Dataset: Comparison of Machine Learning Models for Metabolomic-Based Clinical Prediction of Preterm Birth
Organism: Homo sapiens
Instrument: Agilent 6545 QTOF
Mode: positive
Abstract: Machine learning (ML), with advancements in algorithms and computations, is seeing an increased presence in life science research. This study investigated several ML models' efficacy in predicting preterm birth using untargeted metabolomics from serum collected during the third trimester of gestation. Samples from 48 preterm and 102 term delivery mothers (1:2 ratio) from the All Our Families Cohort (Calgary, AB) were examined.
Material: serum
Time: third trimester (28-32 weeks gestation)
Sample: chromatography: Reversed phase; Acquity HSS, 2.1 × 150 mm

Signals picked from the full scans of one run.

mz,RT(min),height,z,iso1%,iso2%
303.230,11.52,9.7e2,-,-,-
473.343,11.53,8.5e2,-,-,-
233.190,11.54,1.6e3,-,-,-
275.240,11.54,6.0e2,-,-,-
628.406,11.54,5.3e2,-,-,-
512.414,11.54,5.0e2,-,-,-
530.869,11.55,6.3e2,2,63,-
533.347,11.55,8.7e2,2,58,-
429.317,11.56,7.4e2,-,-,-
438.287,11.57,6.0e2,2,55,-
369.427,11.61,1.1e3,-,-,-
111.020,11.61,6.5e2,-,-,-
606.394,11.63,6.8e2,2,54,-
512.502,11.64,1.8e3,1,25,-
511.334,11.64,1.0e3,-,-,-
315.229,11.64,5.5e2,-,-,-
508.856,11.65,6.7e2,2,52,-
511.835,11.67,5.0e2,-,-,-
311.218,11.70,7.6e2,-,-,-
493.276,11.72,8.6e2,-,-,-
297.240,11.76,4.0e3,1,20,-
341.265,11.76,9.7e2,-,-,-
199.169,11.78,8.4e2,-,-,-
332.279,11.78,7.9e2,-,-,-
111.117,11.78,6.1e2,-,-,-
584.380,11.78,5.2e2,-,-,-
489.321,11.78,6.7e2,2,44,-
581.903,11.80,5.1e2,-,-,-
496.329,11.83,9.3e2,2,47,-
305.245,11.83,5.4e2,-,-,-
493.851,11.84,5.7e2,-,-,-
103.955,11.87,2.0e3,-,-,-
335.150,11.92,1.1e3,-,-,-
562.367,11.93,5.5e2,-,-,-
473.286,11.93,8.6e2,-,-,-
466.534,11.96,9.2e2,1,40,-
121.966,11.97,9.1e2,-,-,-
355.281,11.98,1.0e3,-,-,-
311.254,11.98,1.4e3,-,-,-
564.606,11.99,8.2e2,-,-,-
619.438,12.01,6.4e2,-,-,-
305.246,12.01,5.9e2,-,-,-
509.380,12.02,1.1e3,-,-,-
489.353,12.02,1.1e3,-,-,-
327.228,12.02,1.0e3,-,-,-
540.534,12.03,2.3e3,1,36,-
460.362,12.03,1.9e3,1,24,-
432.331,12.03,8.1e2,-,-,-
415.305,12.03,6.8e2,-,-,-
533.380,12.03,6.6e2,-,-,-
367.188,12.04,3.4e3,1,16,38
226.951,12.04,2.0e3,-,-,-
326.162,12.04,1.0e3,-,-,-
90.976,12.04,9.3e2,-,-,-
140.068,12.04,7.3e2,-,-,-
487.339,12.04,5.2e2,-,-,-
575.411,12.05,9.2e2,-,-,-
537.339,12.05,5.5e2,-,-,-
313.213,12.06,9.3e2,-,-,-
485.111,12.06,1.5e3,1,42,27
570.456,12.07,5.2e2,-,-,-
507.292,12.08,9.5e2,-,-,-
531.383,12.08,7.7e2,-,-,-
526.430,12.08,6.0e2,-,-,-
530.367,12.09,6.7e2,-,-,-
487.358,12.10,7.8e2,-,-,-
443.332,12.12,8.5e2,-,-,-
105.953,12.14,9.0e2,-,-,-
399.307,12.15,5.0e2,-,-,-
118.122,12.18,3.7e3,-,-,-
134.118,12.19,1.3e3,-,-,-
329.246,12.19,1.2e3,1,24,-
385.166,12.20,1.5e3,1,22,39
373.210,12.20,1.5e3,1,25,-
441.201,12.21,6.0e2,-,-,-
356.351,12.21,5.4e2,-,-,-
495.568,12.24,1.2e3,-,-,-
333.276,12.24,8.2e2,-,-,-
336.250,12.24,7.7e2,-,-,-
311.149,12.25,6.7e2,-,-,-
494.565,12.25,4.1e3,-,-,-
352.177,12.26,1.3e3,-,-,-
124.087,12.30,1.1e3,-,-,-
525.349,12.31,6.6e2,-,-,-
522.871,12.31,5.2e2,-,-,-
520.580,12.32,5.6e2,-,-,-
809.500,12.34,1.1e3,1,32,-
274.273,12.35,6.2e2,-,-,-
305.247,12.35,1.8e3,-,-,-
100.112,12.35,1.0e3,-,-,-
140.068,12.35,6.8e2,-,-,-
417.198,12.36,6.9e2,-,-,-
489.354,12.36,5.1e2,-,-,-
535.395,12.36,5.8e2,-,-,-
349.210,12.37,8.7e2,-,-,-
123.091,12.38,1.5e3,-,-,-
381.203,12.39,5.1e2,-,-,-
184.986,12.43,2.1e3,-,-,-
143.958,12.43,1.6e3,-,-,-
116.972,12.43,8.7e2,-,-,-
186.981,12.44,8.7e2,-,-,-
224.164,12.44,5.2e2,-,-,-
438.320,12.45,6.8e2,-,-,-
451.302,12.47,5.1e2,-,-,-
727.273,12.47,2.0e3,1,30,-
405.154,12.47,8.4e2,-,-,-
568.564,12.47,7.8e2,-,-,-
303.153,12.47,6.9e2,-,-,-
341.158,12.47,6.1e2,-,-,-
376.317,12.47,5.5e2,-,-,-
463.338,12.48,2.5e3,1,21,-
485.321,12.48,1.0e3,1,30,-
513.353,12.48,9.3e2,-,-,-
343.221,12.48,7.7e2,-,-,-
511.336,12.48,7.2e2,-,-,-
437.192,12.48,6.2e2,-,-,-
515.369,12.48,5.8e2,-,-,-
325.210,12.48,5.5e2,-,-,-
266.172,12.48,5.5e2,-,-,-
535.396,12.49,3.7e3,1,25,-
557.378,12.49,1.3e3,1,33,-
158.963,12.49,1.3e3,-,-,-
559.395,12.49,1.2e3,1,30,-
90.976,12.49,1.2e3,-,-,-
393.198,12.49,7.0e2,-,-,-
533.379,12.49,5.3e2,-,-,-
489.353,12.49,1.8e3,1,23,-
140.068,12.49,1.3e3,-,-,-
561.411,12.49,1.3e3,1,33,-
491.369,12.49,5.6e2,-,-,-
531.362,12.50,9.2e2,1,29,-
509.380,12.50,2.1e3,1,26,-
487.337,12.50,1.2e3,1,31,-
453.346,12.54,1.1e3,1,27,-
143.959,12.59,1.6e3,-,-,-
145.955,12.59,7.2e2,-,-,-
184.986,12.59,2.0e3,-,-,-
98.961,12.60,6.9e2,-,-,-
350.212,12.62,8.7e2,-,-,-
186.981,12.65,8.4e2,-,-,-
116.972,12.65,8.8e2,-,-,-
414.326,12.69,5.2e2,-,-,-
363.182,12.73,1.1e3,-,-,-
535.323,12.76,5.7e2,-,-,-
558.397,12.77,5.3e2,-,-,-
431.383,12.79,7.8e2,-,-,-
408.307,12.80,1.1e3,-,-,-
514.445,12.88,7.8e2,-,-,-
469.387,12.88,1.2e3,1,29,-
521.418,12.89,5.8e2,-,-,-
552.634,12.91,6.7e2,-,-,-
431.383,12.93,1.4e3,1,24,-
584.487,12.94,7.8e2,-,-,-
250.177,12.94,7.0e2,-,-,-
559.130,12.94,5.3e2,-,-,-
408.307,12.95,3.6e3,1,21,-
513.352,12.96,1.4e3,1,41,-
605.375,12.96,8.6e2,-,-,-
583.393,12.96,3.1e3,1,25,-
537.411,12.96,1.1e3,-,-,-
266.173,12.96,8.3e2,-,-,-
559.394,12.96,6.7e2,-,-,-
541.385,12.97,7.5e2,-,-,-
493.325,12.97,7.0e2,-,-,-
537.351,12.97,6.0e2,-,-,-
511.336,12.97,5.9e2,-,-,-
675.377,12.97,5.3e2,-,-,-
543.400,12.97,5.0e2,-,-,-
607.391,12.97,2.6e3,1,34,-
90.976,12.97,1.8e3,-,-,-
489.354,12.97,1.4e3,1,25,-
586.502,12.97,9.3e2,1,34,-
294.938,12.97,5.0e2,-,-,-
158.964,12.98,1.8e3,-,-,-
140.068,12.98,1.0e3,-,-,-
437.192,12.98,5.9e2,-,-,-
515.369,12.98,1.5e3,1,29,-
243.941,13.01,7.6e2,-,-,-
395.219,13.02,1.2e3,-,-,-
397.216,13.03,5.2e2,-,-,-
146.980,13.05,2.6e3,-,-,-
514.445,13.06,7.1e2,-,-,-
103.955,13.07,1.1e3,-,-,-
184.986,13.07,9.7e2,-,-,-
143.959,13.07,6.5e2,-,-,-
406.328,13.09,1.7e3,1,26,-
617.473,13.11,1.9e3,1,31,-
513.351,13.11,1.8e3,1,30,-
90.976,13.11,1.1e3,-,-,-
140.068,13.11,1.1e3,-,-,-
216.923,13.11,8.6e2,-,-,-
639.455,13.11,8.0e2,1,43,-
489.354,13.11,6.3e2,-,-,-
535.333,13.11,6.3e2,-,-,-
637.440,13.11,5.5e2,1,48,-
615.458,13.12,1.5e3,1,35,-
557.378,13.12,8.6e2,-,-,-
613.441,13.12,6.0e2,-,-,-
266.172,13.12,5.2e2,-,-,-
493.326,13.12,5.1e2,-,-,-
535.396,13.12,2.4e3,1,27,-
589.442,13.12,1.0e3,1,39,-
463.374,13.12,8.8e2,-,-,-
517.385,13.12,5.2e2,-,-,-
611.424,13.12,5.1e2,-,-,-
607.390,13.13,2.0e3,1,34,-
425.358,13.13,9.3e2,-,-,-
380.208,13.15,1.6e3,-,-,-
382.204,13.15,6.0e2,-,-,-
339.181,13.16,6.3e2,-,-,-
708.509,13.20,5.2e2,-,-,-
563.427,13.40,5.6e2,-,-,-
365.135,13.54,9.2e2,-,-,-
107.966,13.66,5.4e2,-,-,-
105.953,13.77,7.0e2,-,-,-
103.955,13.81,1.7e3,-,-,-
494.565,13.99,6.3e2,-,-,-
243.884,14.00,5.2e2,-,-,-
523.599,14.05,5.5e2,-,-,-
519.401,14.07,2.8e3,1,27,-
542.476,14.07,1.6e3,1,27,-
640.550,14.07,1.3e3,1,41,-
382.224,14.08,1.2e3,-,-,-
639.456,14.08,5.9e2,-,-,-
423.250,14.09,3.4e3,1,20,35
122.096,14.21,5.2e2,-,-,-
522.596,14.23,1.3e3,-,-,-
436.341,14.39,9.2e2,-,-,-
413.265,14.40,1.7e3,1,25,-
146.980,14.42,3.2e3,-,-,-
393.296,14.47,1.1e3,1,29,-
124.087,14.49,9.7e2,-,-,-
121.966,14.49,6.5e2,-,-,-
585.269,14.55,2.2e3,1,33,-
299.138,14.56,5.3e2,-,-,-
111.091,14.61,5.0e2,-,-,-
338.341,14.67,3.3e3,1,24,-
642.564,14.68,5.9e2,1,38,-
102.956,14.68,5.9e2,-,-,-
185.989,14.69,6.4e2,-,-,-
147.952,14.71,5.0e2,-,-,-
101.964,14.72,5.2e2,-,-,-
117.980,14.73,1.2e3,-,-,-
142.991,14.73,8.5e2,-,-,-
77.940,14.73,8.0e2,-,-,-
161.969,14.74,1.6e3,-,-,-
118.967,14.74,1.5e3,-,-,-
91.008,14.74,1.4e3,-,-,-
111.020,14.74,8.6e2,-,-,-
69.994,14.75,8.0e2,-,-,-
176.953,14.75,5.8e2,-,-,-
286.906,14.75,5.2e2,-,-,-
75.945,14.76,2.0e3,-,-,-
92.948,14.76,6.8e2,-,-,-
145.955,14.76,3.7e3,1,9,-
243.884,14.76,2.3e3,-,-,-
140.995,14.76,2.3e3,-,-,-
114.956,14.76,1.5e3,-,-,-
78.999,14.76,9.5e2,-,-,-
141.983,14.76,8.7e2,-,-,-
160.949,14.76,8.1e2,-,-,-
174.956,14.76,7.9e2,-,-,-
84.946,14.76,6.0e2,-,-,-
201.976,14.77,3.9e3,-,-,-
139.987,14.77,2.5e3,-,-,-
117.959,14.77,1.9e3,-,-,-
284.910,14.77,1.5e3,-,-,-
92.503,14.77,9.7e2,-,-,-
133.930,14.77,9.0e2,-,-,-
92.006,14.77,8.1e2,-,-,-
163.965,14.77,6.7e2,-,-,-
135.926,14.77,6.4e2,-,-,-
100.956,14.77,1.8e3,-,-,-
99.969,14.77,1.6e3,-,-,-
93.956,14.77,8.9e2,-,-,-
245.879,14.77,8.7e2,-,-,-
203.971,14.78,1.3e3,-,-,-
188.978,14.79,5.9e2,-,-,-
116.952,14.79,6.2e2,-,-,-
620.493,14.82,1.3e3,-,-,-
281.247,14.82,2.4e3,1,24,-
299.258,14.82,1.8e3,1,18,-
597.507,14.88,6.1e2,-,-,-
317.268,14.89,1.7e3,-,-,-
655.424,14.89,7.3e2,-,-,-
653.427,14.91,2.2e3,1,34,-
614.534,14.91,1.3e3,1,41,-
143.959,15.05,4.1e3,-,-,-
90.507,15.05,1.7e3,-,-,-
98.961,15.05,1.3e3,-,-,-
